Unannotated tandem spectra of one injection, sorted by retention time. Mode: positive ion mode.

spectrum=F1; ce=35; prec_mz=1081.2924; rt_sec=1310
#peak_mz, height
854.143, 1.00
1062.581, 0.60
474.179, 0.54
753.309, 0.51
778.291, 0.47
917.358, 0.46
966.287, 0.43
553.186, 0.43
967.791, 0.19
949.210, 0.14

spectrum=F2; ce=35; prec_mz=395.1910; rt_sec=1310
#peak_mz, height
379.905, 1.00
380.897, 0.71
378.972, 0.70
338.169, 0.23
339.131, 0.22
339.845, 0.20
377.027, 0.17
311.002, 0.14
265.333, 0.14
336.984, 0.13
217.010, 0.11
364.098, 0.09
323.027, 0.08
359.118, 0.08

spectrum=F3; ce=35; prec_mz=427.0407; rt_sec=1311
#peak_mz, height
410.937, 1.00
412.045, 0.13
278.171, 0.09
394.921, 0.08
409.126, 0.06
418.170, 0.06
381.178, 0.05
382.896, 0.05
397.112, 0.04
408.186, 0.04
380.087, 0.03

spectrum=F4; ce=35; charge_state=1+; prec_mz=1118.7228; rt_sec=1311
#peak_mz, height
697.482, 1.00
957.375, 0.87
649.071, 0.58
915.380, 0.58
1101.084, 0.58
795.269, 0.46
998.207, 0.44
596.460, 0.38
833.101, 0.36
829.229, 0.31
993.757, 0.27
486.509, 0.12
1074.944, 0.11

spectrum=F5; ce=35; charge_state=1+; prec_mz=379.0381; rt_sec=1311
#peak_mz, height
310.957, 1.00
309.988, 0.34

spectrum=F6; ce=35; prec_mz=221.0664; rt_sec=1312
#peak_mz, height
149.139, 1.00
174.922, 0.42
176.947, 0.38
192.980, 0.28
205.026, 0.23
203.049, 0.22
167.059, 0.19
200.093, 0.11
207.044, 0.06
185.119, 0.06
191.032, 0.06
165.093, 0.05
199.105, 0.05
208.891, 0.05

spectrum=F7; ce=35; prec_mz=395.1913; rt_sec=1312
#peak_mz, height
379.993, 1.00
378.907, 0.63
380.902, 0.44
376.993, 0.17
363.121, 0.10
322.985, 0.10
366.226, 0.09
390.707, 0.08
339.127, 0.07
350.906, 0.07
310.982, 0.06
265.183, 0.05
334.975, 0.05
371.653, 0.04

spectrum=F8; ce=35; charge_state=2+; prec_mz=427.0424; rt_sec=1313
#peak_mz, height
410.945, 1.00
412.022, 0.15
278.178, 0.10
395.099, 0.07
409.135, 0.05
383.019, 0.04
381.088, 0.03

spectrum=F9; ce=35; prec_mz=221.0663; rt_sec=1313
#peak_mz, height
149.063, 1.00
177.130, 0.43
193.033, 0.28
175.031, 0.24
205.029, 0.24
203.138, 0.21
167.102, 0.20
190.911, 0.07
195.122, 0.06
161.140, 0.06
165.154, 0.05
188.935, 0.04
206.902, 0.04

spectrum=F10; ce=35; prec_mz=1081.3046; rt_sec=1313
#peak_mz, height
639.044, 1.00
919.088, 0.82
771.708, 0.39
887.578, 0.33
897.287, 0.30
1024.126, 0.24
1050.360, 0.22
1063.520, 0.15

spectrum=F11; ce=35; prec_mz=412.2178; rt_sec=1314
#peak_mz, height
397.060, 1.00
343.914, 0.50
396.011, 0.36
324.931, 0.29
243.026, 0.21
403.045, 0.16
283.156, 0.15
395.298, 0.14
341.084, 0.13
381.243, 0.12
388.883, 0.11
380.197, 0.11
394.180, 0.10
322.107, 0.09

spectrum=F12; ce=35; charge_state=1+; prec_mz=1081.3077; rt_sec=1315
#peak_mz, height
801.005, 1.00
1017.107, 0.85
897.786, 0.58
933.428, 0.56
965.471, 0.26
581.579, 0.22

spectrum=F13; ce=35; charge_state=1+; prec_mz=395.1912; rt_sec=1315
#peak_mz, height
379.935, 1.00
380.933, 0.50
378.915, 0.47
366.934, 0.16
376.930, 0.15
391.222, 0.11
338.998, 0.11
351.056, 0.08
310.958, 0.07
266.115, 0.06
368.033, 0.06
374.689, 0.05
336.977, 0.05
255.160, 0.05

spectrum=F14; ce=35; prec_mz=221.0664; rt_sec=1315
#peak_mz, height
149.033, 1.00
177.060, 0.69
175.060, 0.51
193.037, 0.41
205.001, 0.40
203.099, 0.37
167.036, 0.27
200.054, 0.17
165.140, 0.11
178.939, 0.10
191.123, 0.09
163.091, 0.09
206.970, 0.07
194.951, 0.07

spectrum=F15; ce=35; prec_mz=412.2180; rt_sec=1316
#peak_mz, height
397.006, 1.00
283.062, 0.57
395.838, 0.42
243.061, 0.42
394.009, 0.25
343.981, 0.22
325.069, 0.17
381.233, 0.14
399.828, 0.13
337.022, 0.11
368.007, 0.10
170.116, 0.10
322.094, 0.08
389.140, 0.08

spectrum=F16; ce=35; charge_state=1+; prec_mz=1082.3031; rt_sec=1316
#peak_mz, height
964.911, 1.00
1054.139, 0.52
918.956, 0.45
917.206, 0.33
1080.219, 0.26
1050.285, 0.24
994.146, 0.20
1054.913, 0.17
767.876, 0.17
901.501, 0.09
897.308, 0.09

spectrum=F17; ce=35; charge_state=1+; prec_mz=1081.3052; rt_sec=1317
#peak_mz, height
754.179, 1.00
917.420, 0.75
783.489, 0.58
985.088, 0.56
897.626, 0.50
769.478, 0.49
1045.476, 0.49
500.238, 0.44
816.759, 0.38
445.093, 0.37
729.503, 0.37
947.596, 0.32
966.746, 0.24
378.915, 0.17

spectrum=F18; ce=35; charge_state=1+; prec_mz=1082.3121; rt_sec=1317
#peak_mz, height
946.577, 1.00
584.294, 0.80
879.566, 0.80
964.311, 0.55
918.477, 0.39
1051.178, 0.35
965.386, 0.29
1010.367, 0.28
636.465, 0.11
1054.486, 0.10
432.058, 0.07

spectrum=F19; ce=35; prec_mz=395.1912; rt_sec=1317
#peak_mz, height
379.937, 1.00
380.936, 0.54
378.935, 0.53
311.068, 0.12
265.984, 0.12
340.146, 0.11
377.055, 0.11
312.125, 0.10
363.138, 0.10
390.914, 0.09
369.079, 0.09
338.067, 0.07
351.058, 0.07
366.875, 0.07

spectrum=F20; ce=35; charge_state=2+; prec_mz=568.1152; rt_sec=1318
#peak_mz, height
287.091, 1.00
973.044, 0.46
848.905, 0.24
683.037, 0.20
664.979, 0.18
685.079, 0.17
503.074, 0.16
972.263, 0.14
502.025, 0.14
487.012, 0.13
810.994, 0.13
486.255, 0.12
309.114, 0.12
681.987, 0.11

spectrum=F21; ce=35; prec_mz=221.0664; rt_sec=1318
#peak_mz, height
176.998, 1.00
175.116, 0.92
149.004, 0.91
193.059, 0.71
203.163, 0.55
204.993, 0.39
200.073, 0.24
212.061, 0.23
167.117, 0.18
151.132, 0.16
211.204, 0.16
119.136, 0.11
185.176, 0.09
206.985, 0.09

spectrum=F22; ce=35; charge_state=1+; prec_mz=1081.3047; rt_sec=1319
#peak_mz, height
1021.802, 1.00
577.486, 0.50
787.294, 0.34
367.961, 0.11

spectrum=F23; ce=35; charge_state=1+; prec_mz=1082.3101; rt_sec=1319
#peak_mz, height
907.275, 1.00
1067.140, 0.77
1057.574, 0.58
1019.499, 0.34
793.810, 0.33
964.637, 0.33
821.221, 0.29
1064.287, 0.27
596.079, 0.18
835.778, 0.18
784.602, 0.17
982.684, 0.16
646.404, 0.14
898.385, 0.12

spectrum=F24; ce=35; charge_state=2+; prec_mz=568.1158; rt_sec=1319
#peak_mz, height
287.061, 1.00
973.129, 0.43
849.059, 0.27
972.479, 0.21
683.004, 0.21
503.024, 0.18
664.895, 0.17
811.015, 0.14
663.818, 0.13
308.949, 0.12
685.088, 0.12
486.316, 0.10
687.099, 0.10
682.052, 0.09

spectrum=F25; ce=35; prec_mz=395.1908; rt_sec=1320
#peak_mz, height
379.912, 1.00
380.978, 0.53
378.845, 0.39
338.986, 0.15
377.025, 0.12
367.921, 0.11
312.061, 0.11
377.944, 0.11
337.017, 0.10
363.127, 0.10
359.157, 0.09
265.317, 0.09
337.994, 0.07
366.953, 0.06

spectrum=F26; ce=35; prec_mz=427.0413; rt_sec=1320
#peak_mz, height
410.924, 1.00
278.236, 0.08
412.044, 0.08
395.134, 0.07
383.060, 0.05
409.195, 0.04

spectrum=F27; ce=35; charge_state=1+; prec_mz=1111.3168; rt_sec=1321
#peak_mz, height
1057.990, 1.00
1052.620, 0.79
1018.132, 0.71
1053.653, 0.63
605.067, 0.29
1079.554, 0.25
913.166, 0.24
725.235, 0.23
1093.667, 0.21
949.314, 0.18
787.466, 0.16
1092.484, 0.14
1067.591, 0.12
570.409, 0.09

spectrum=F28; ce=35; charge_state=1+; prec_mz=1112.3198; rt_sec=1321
#peak_mz, height
1053.825, 1.00
399.334, 0.69
805.092, 0.40
1085.620, 0.40
850.612, 0.35
1093.588, 0.31
866.834, 0.29
797.079, 0.23
949.607, 0.16
695.339, 0.15
744.927, 0.14
918.326, 0.09
926.200, 0.09
788.319, 0.08

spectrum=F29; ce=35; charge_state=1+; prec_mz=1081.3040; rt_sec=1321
#peak_mz, height
777.366, 1.00
771.180, 0.75
823.030, 0.70
879.279, 0.52

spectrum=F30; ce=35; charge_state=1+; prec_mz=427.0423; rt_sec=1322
#peak_mz, height
411.017, 1.00
278.217, 0.11
410.339, 0.10
412.077, 0.09
394.907, 0.04
366.897, 0.03
350.948, 0.03

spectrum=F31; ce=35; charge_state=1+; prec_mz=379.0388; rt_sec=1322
#peak_mz, height
310.968, 1.00
310.051, 0.44

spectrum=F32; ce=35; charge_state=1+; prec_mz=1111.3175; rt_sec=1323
#peak_mz, height
1052.727, 1.00
1053.650, 0.43
1082.750, 0.16
1092.461, 0.16
949.472, 0.14
1093.917, 0.11
823.076, 0.10
1088.515, 0.08
761.087, 0.08
813.502, 0.07
1040.490, 0.07
1083.847, 0.06
859.154, 0.05
673.361, 0.05

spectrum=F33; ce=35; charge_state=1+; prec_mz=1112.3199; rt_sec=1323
#peak_mz, height
1053.901, 1.00
1051.939, 0.49
1093.545, 0.46
456.896, 0.22
1025.222, 0.21
1080.239, 0.16
769.161, 0.16
494.558, 0.14
1009.756, 0.08
520.224, 0.07
949.507, 0.06

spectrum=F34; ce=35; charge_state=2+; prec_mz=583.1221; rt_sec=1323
#peak_mz, height
287.055, 1.00
1003.146, 0.48
878.936, 0.31
503.129, 0.25
501.997, 0.21
682.942, 0.20
501.341, 0.17
1002.413, 0.17
177.172, 0.16
339.186, 0.14
684.993, 0.13
664.995, 0.13
664.026, 0.10
717.015, 0.08

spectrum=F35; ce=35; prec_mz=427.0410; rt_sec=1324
#peak_mz, height
410.911, 1.00
278.173, 0.15
411.976, 0.09
409.093, 0.07
395.143, 0.05
396.962, 0.04

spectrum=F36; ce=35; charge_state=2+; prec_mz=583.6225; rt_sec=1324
#peak_mz, height
287.080, 1.00
1003.029, 0.56
878.884, 0.37
503.065, 0.23
682.995, 0.23
501.938, 0.19
664.952, 0.18
685.076, 0.15
840.905, 0.14
177.142, 0.13
1004.102, 0.12
716.912, 0.11
288.184, 0.10
195.150, 0.09

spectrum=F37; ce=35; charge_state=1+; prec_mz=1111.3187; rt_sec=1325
#peak_mz, height
1052.708, 1.00
1093.690, 0.45
905.240, 0.33
982.855, 0.23
949.223, 0.20
938.395, 0.12
1053.522, 0.10
981.873, 0.07
457.352, 0.04
949.877, 0.04

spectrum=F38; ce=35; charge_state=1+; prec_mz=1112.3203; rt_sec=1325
#peak_mz, height
1053.611, 1.00
1068.574, 0.81
912.484, 0.55
1065.481, 0.49
1058.374, 0.45
1062.550, 0.45
402.386, 0.33
985.224, 0.17
1094.646, 0.14

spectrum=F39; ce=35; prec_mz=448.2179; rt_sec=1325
#peak_mz, height
195.057, 1.00
430.152, 0.36
436.777, 0.16
433.141, 0.16
431.985, 0.15
431.024, 0.14
412.007, 0.13
332.189, 0.12
366.841, 0.12
420.759, 0.11
388.162, 0.11
313.205, 0.10
224.966, 0.09
419.940, 0.09

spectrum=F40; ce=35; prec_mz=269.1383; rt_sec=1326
#peak_mz, height
251.039, 1.00
233.023, 0.22
252.887, 0.21
228.131, 0.13
253.949, 0.09
227.212, 0.08
241.047, 0.08
205.135, 0.05
222.968, 0.05
212.260, 0.05
209.136, 0.04
224.926, 0.03
195.156, 0.03

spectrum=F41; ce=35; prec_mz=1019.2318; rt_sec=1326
#peak_mz, height
911.432, 1.00
719.753, 0.49
1000.730, 0.19
1001.563, 0.18
799.482, 0.17
982.405, 0.11

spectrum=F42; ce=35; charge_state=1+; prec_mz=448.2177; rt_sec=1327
#peak_mz, height
195.170, 1.00
366.786, 0.70
236.189, 0.43
431.732, 0.43
430.122, 0.41
432.724, 0.33
420.060, 0.21
348.088, 0.20
251.276, 0.20
372.966, 0.16
402.155, 0.13
388.045, 0.13
282.064, 0.13
312.798, 0.13

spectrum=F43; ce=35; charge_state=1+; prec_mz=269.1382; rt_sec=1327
#peak_mz, height
250.969, 1.00
233.145, 0.21
252.980, 0.13
186.133, 0.08
228.009, 0.08
253.962, 0.06
227.162, 0.06
205.149, 0.05
241.130, 0.05
223.035, 0.04
213.205, 0.04
187.201, 0.03
143.138, 0.03
209.200, 0.03

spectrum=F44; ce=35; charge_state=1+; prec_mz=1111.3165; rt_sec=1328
#peak_mz, height
1052.680, 1.00
1093.570, 0.42
1092.873, 0.31
664.799, 0.21
1096.630, 0.21
891.408, 0.18
949.229, 0.16
850.702, 0.10
1053.861, 0.05
629.159, 0.04

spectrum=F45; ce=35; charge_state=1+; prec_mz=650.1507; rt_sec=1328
#peak_mz, height
483.946, 1.00
631.807, 0.47
322.051, 0.21
618.804, 0.21
488.230, 0.15
382.077, 0.11
456.000, 0.11
541.957, 0.11
277.999, 0.10
384.071, 0.10
470.039, 0.10
366.211, 0.09
440.178, 0.09
487.361, 0.09

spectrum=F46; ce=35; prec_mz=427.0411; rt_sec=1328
#peak_mz, height
411.037, 1.00
278.170, 0.12
412.031, 0.07
409.053, 0.05
395.092, 0.05
408.289, 0.04
383.118, 0.04

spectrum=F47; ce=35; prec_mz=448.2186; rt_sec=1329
#peak_mz, height
195.129, 1.00
366.789, 0.42
432.004, 0.25
236.177, 0.18
416.119, 0.16
430.203, 0.15
439.363, 0.13
402.447, 0.10
432.989, 0.08
417.408, 0.08
425.720, 0.07
373.190, 0.06
434.038, 0.06
312.334, 0.06

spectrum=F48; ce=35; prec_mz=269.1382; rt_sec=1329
#peak_mz, height
251.184, 1.00
252.976, 0.35
233.140, 0.21
254.097, 0.18
227.088, 0.14
228.071, 0.12
241.032, 0.10
213.162, 0.08
208.958, 0.08
205.249, 0.07
186.060, 0.05
225.166, 0.05
149.191, 0.05
223.148, 0.04

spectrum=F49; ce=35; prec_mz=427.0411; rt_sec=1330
#peak_mz, height
410.925, 1.00
412.016, 0.15
278.137, 0.13
394.972, 0.05
409.103, 0.05
354.245, 0.04

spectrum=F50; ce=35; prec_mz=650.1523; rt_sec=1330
#peak_mz, height
484.000, 1.00
619.156, 0.68
631.928, 0.67
381.994, 0.52
558.276, 0.50
487.913, 0.44
603.915, 0.32
470.059, 0.32
569.867, 0.31
348.137, 0.24
635.041, 0.22
480.792, 0.21
554.458, 0.19
626.859, 0.18

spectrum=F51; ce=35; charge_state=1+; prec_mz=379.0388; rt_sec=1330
#peak_mz, height
310.985, 1.00
309.988, 0.31

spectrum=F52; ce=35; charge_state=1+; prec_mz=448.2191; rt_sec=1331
#peak_mz, height
195.145, 1.00
366.907, 0.66
431.370, 0.42
430.102, 0.29
432.203, 0.28
433.029, 0.26
407.111, 0.18
433.953, 0.17
343.215, 0.17
196.100, 0.13
346.749, 0.13
358.124, 0.11
429.373, 0.11
439.066, 0.11

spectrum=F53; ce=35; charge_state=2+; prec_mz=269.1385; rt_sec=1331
#peak_mz, height
251.108, 1.00
252.848, 0.28
253.922, 0.21
233.207, 0.20
228.102, 0.19
186.071, 0.15
227.181, 0.12
240.977, 0.11
213.276, 0.11
187.228, 0.08
250.435, 0.08
223.039, 0.06
149.208, 0.04
156.228, 0.04

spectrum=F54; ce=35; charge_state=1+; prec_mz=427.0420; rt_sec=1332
#peak_mz, height
410.915, 1.00
411.980, 0.21
278.148, 0.12
409.123, 0.10
366.272, 0.07
394.914, 0.07
380.880, 0.06
408.253, 0.06
396.103, 0.05
352.096, 0.04
323.155, 0.04

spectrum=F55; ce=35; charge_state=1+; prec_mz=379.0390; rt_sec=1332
#peak_mz, height
311.027, 1.00
310.106, 0.41

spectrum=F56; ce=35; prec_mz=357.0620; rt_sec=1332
#peak_mz, height
339.054, 1.00
340.960, 0.13
325.042, 0.11

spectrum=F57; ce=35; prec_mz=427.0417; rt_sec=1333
#peak_mz, height
410.945, 1.00
411.932, 0.14
278.188, 0.13
408.123, 0.10
354.066, 0.06
408.999, 0.05
383.429, 0.04
417.235, 0.04
395.131, 0.04
382.262, 0.03
367.313, 0.03
306.941, 0.03

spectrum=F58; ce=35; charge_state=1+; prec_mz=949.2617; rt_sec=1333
#peak_mz, height
787.180, 1.00
919.744, 0.79
905.528, 0.67
865.625, 0.62
786.439, 0.56
624.920, 0.53
931.221, 0.33
507.920, 0.30
321.266, 0.30
853.209, 0.28
774.143, 0.27
837.297, 0.25
851.761, 0.25
696.234, 0.20

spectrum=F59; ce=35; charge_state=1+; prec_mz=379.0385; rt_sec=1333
#peak_mz, height
310.999, 1.00
309.985, 0.33

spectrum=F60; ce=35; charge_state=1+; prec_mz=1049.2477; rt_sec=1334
#peak_mz, height
1017.559, 1.00
1012.346, 0.70
629.353, 0.44
869.482, 0.40
485.187, 0.27
1031.172, 0.24
1027.410, 0.19
961.415, 0.16
771.299, 0.15
402.253, 0.12
1005.308, 0.12

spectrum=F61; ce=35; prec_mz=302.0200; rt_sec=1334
#peak_mz, height
260.828, 1.00

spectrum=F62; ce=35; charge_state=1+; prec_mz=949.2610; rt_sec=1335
#peak_mz, height
786.858, 1.00
768.742, 0.79
535.891, 0.73
431.012, 0.51
749.587, 0.46
751.393, 0.39
919.620, 0.36
839.914, 0.34
644.773, 0.33
722.136, 0.32
908.733, 0.30
844.149, 0.27
683.192, 0.27
845.107, 0.27

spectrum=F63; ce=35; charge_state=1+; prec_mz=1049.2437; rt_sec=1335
#peak_mz, height
1031.288, 1.00
885.247, 0.52
755.578, 0.51
822.149, 0.40
992.836, 0.37
654.306, 0.29
524.958, 0.16
646.464, 0.12
586.350, 0.08

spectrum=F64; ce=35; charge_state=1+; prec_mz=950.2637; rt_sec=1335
#peak_mz, height
919.782, 1.00
786.809, 0.75
686.417, 0.47
932.573, 0.45
909.334, 0.35
432.179, 0.35
927.928, 0.31
449.997, 0.25
931.615, 0.23
605.055, 0.21
754.151, 0.21
776.338, 0.17
445.092, 0.16
918.298, 0.14

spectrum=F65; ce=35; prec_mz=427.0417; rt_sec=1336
#peak_mz, height
410.946, 1.00
412.024, 0.28
409.224, 0.13
278.074, 0.12
396.165, 0.07
354.274, 0.06
366.227, 0.06
395.018, 0.05
279.105, 0.04
408.254, 0.04
380.827, 0.04
391.153, 0.03
367.072, 0.03
413.381, 0.03

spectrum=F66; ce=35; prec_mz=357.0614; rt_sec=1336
#peak_mz, height
339.029, 1.00
340.974, 0.15
325.040, 0.11

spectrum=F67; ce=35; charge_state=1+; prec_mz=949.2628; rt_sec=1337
#peak_mz, height
787.071, 1.00
865.268, 0.84
883.901, 0.77
918.853, 0.70
624.959, 0.60
840.755, 0.50
907.746, 0.47
597.377, 0.42
727.284, 0.31
498.790, 0.30
896.873, 0.30
768.889, 0.27
827.168, 0.26
609.186, 0.25

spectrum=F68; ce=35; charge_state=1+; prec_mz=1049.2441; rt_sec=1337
#peak_mz, height
960.601, 1.00
1017.593, 0.80
1031.450, 0.41
843.270, 0.23
832.543, 0.17
705.265, 0.15
629.807, 0.13
1005.414, 0.07

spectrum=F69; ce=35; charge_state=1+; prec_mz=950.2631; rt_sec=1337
#peak_mz, height
919.946, 1.00
863.732, 0.59
931.258, 0.54
749.547, 0.52
787.142, 0.38
860.156, 0.35
558.873, 0.34
788.464, 0.33
932.225, 0.30
908.942, 0.30
668.274, 0.29
865.969, 0.26
907.980, 0.25
881.699, 0.23

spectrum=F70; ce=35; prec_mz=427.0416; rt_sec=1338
#peak_mz, height
411.027, 1.00
412.045, 0.25
278.044, 0.18
409.232, 0.09
382.949, 0.08
410.404, 0.07
354.028, 0.06
395.256, 0.06
321.939, 0.05
408.423, 0.05
407.443, 0.05
391.143, 0.04
352.005, 0.04

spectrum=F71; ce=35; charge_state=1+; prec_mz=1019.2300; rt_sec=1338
#peak_mz, height
757.066, 1.00
839.531, 0.81
934.139, 0.79
909.523, 0.70
974.908, 0.60
628.253, 0.41
864.503, 0.39
393.081, 0.38
989.915, 0.36
694.668, 0.25
616.999, 0.25
857.373, 0.17
813.421, 0.09

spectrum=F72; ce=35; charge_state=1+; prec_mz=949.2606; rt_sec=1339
#peak_mz, height
918.526, 1.00
787.166, 0.83
843.079, 0.62
492.309, 0.53
672.851, 0.50
929.220, 0.50
786.329, 0.49
744.151, 0.49
880.773, 0.39
851.310, 0.36
858.263, 0.32
835.660, 0.31
826.622, 0.28
307.299, 0.26

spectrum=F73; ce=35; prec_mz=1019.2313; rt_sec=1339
#peak_mz, height
695.319, 1.00
972.956, 0.97
842.473, 0.89
855.731, 0.61
470.156, 0.47
856.988, 0.42
1000.514, 0.38
708.206, 0.36
323.348, 0.30

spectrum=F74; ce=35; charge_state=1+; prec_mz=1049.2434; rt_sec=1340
#peak_mz, height
1012.161, 1.00
946.729, 0.62
862.350, 0.47
869.470, 0.43
887.165, 0.40
1031.579, 0.33
449.353, 0.32
879.629, 0.30
398.172, 0.21
429.191, 0.16
844.912, 0.16
949.962, 0.14
475.167, 0.07
1033.844, 0.05

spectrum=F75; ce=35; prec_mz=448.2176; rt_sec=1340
#peak_mz, height
268.923, 1.00
251.115, 0.47
233.117, 0.31
215.219, 0.12
429.985, 0.07
205.140, 0.04

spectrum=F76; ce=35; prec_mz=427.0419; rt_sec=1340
#peak_mz, height
411.073, 1.00
410.431, 0.22
278.173, 0.16
412.038, 0.15
394.946, 0.10
409.126, 0.06
408.038, 0.04

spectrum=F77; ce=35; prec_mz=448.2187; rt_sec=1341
#peak_mz, height
268.901, 1.00
251.064, 0.46
233.072, 0.23
215.217, 0.09
430.105, 0.07
195.184, 0.03

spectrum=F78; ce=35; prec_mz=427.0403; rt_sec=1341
#peak_mz, height
410.956, 1.00
278.122, 0.17
412.051, 0.14
394.889, 0.09
409.174, 0.09
408.354, 0.06
396.013, 0.04
366.097, 0.03

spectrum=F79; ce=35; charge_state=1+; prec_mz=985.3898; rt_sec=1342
#peak_mz, height
967.265, 1.00
660.992, 0.69
823.095, 0.45
717.174, 0.44
508.498, 0.42
629.175, 0.33
588.925, 0.33
472.498, 0.32
763.645, 0.27
805.342, 0.27
895.098, 0.26
837.969, 0.23
804.685, 0.19
611.154, 0.17

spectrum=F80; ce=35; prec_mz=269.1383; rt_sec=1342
#peak_mz, height
250.999, 1.00
233.099, 0.37
173.136, 0.03

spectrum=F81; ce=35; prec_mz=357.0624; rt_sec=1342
#peak_mz, height
339.113, 1.00
340.985, 0.14
324.991, 0.11

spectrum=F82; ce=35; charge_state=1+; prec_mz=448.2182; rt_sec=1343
#peak_mz, height
195.130, 1.00
269.115, 0.92
251.169, 0.43
233.098, 0.36
431.831, 0.18
433.055, 0.17
404.187, 0.15
429.903, 0.13
196.220, 0.11
346.024, 0.11
236.192, 0.11
313.301, 0.09
291.291, 0.08
300.375, 0.08

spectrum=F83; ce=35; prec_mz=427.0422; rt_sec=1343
#peak_mz, height
410.931, 1.00
411.979, 0.14
278.149, 0.12
408.864, 0.10
395.030, 0.04
383.158, 0.04
397.215, 0.03

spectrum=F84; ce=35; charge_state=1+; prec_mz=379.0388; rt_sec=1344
#peak_mz, height
310.973, 1.00
310.033, 0.41

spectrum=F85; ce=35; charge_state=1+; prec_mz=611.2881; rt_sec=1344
#peak_mz, height
449.171, 1.00
398.238, 0.96
448.171, 0.41
397.234, 0.39
578.307, 0.29
450.196, 0.21
399.237, 0.19
437.170, 0.14
195.156, 0.13
366.185, 0.11
369.303, 0.09
579.272, 0.09
436.187, 0.07
368.221, 0.07

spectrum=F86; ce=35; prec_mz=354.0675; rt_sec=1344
#peak_mz, height
337.962, 1.00
338.995, 0.22
337.183, 0.11
336.072, 0.07
293.952, 0.05
279.065, 0.04
309.854, 0.04
335.094, 0.03
323.081, 0.03

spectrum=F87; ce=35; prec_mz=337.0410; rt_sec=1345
#peak_mz, height
253.082, 1.00
320.932, 0.81
122.986, 0.75
318.985, 0.35
215.072, 0.16
301.123, 0.14
105.082, 0.12
322.016, 0.11
213.011, 0.10
261.008, 0.10
273.036, 0.09
144.095, 0.09
169.106, 0.08
231.068, 0.06

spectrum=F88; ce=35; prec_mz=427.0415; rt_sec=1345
#peak_mz, height
410.929, 1.00
412.023, 0.11
394.970, 0.07
278.086, 0.07
383.009, 0.06
381.174, 0.04
367.343, 0.04
396.095, 0.03
380.147, 0.03

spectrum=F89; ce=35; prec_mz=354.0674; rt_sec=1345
#peak_mz, height
337.897, 1.00
339.002, 0.20
293.958, 0.05
336.271, 0.04

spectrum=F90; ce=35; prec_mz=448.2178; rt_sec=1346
#peak_mz, height
195.133, 1.00
429.990, 0.58
269.079, 0.33
236.131, 0.27
404.232, 0.25
433.137, 0.21
439.006, 0.17
431.333, 0.13
204.013, 0.12
378.017, 0.11
420.934, 0.09
401.948, 0.09
415.921, 0.09
387.478, 0.08

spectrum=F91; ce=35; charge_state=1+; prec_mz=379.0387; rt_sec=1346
#peak_mz, height
311.043, 1.00
310.123, 0.42

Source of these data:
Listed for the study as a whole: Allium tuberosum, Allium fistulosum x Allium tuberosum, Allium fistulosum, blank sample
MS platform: LTQ-FT (Thermo Fisher Scientific)
This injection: cultivar: Nissatonegi; organism: Allium fistulosum; tissue: leaf
Dataset: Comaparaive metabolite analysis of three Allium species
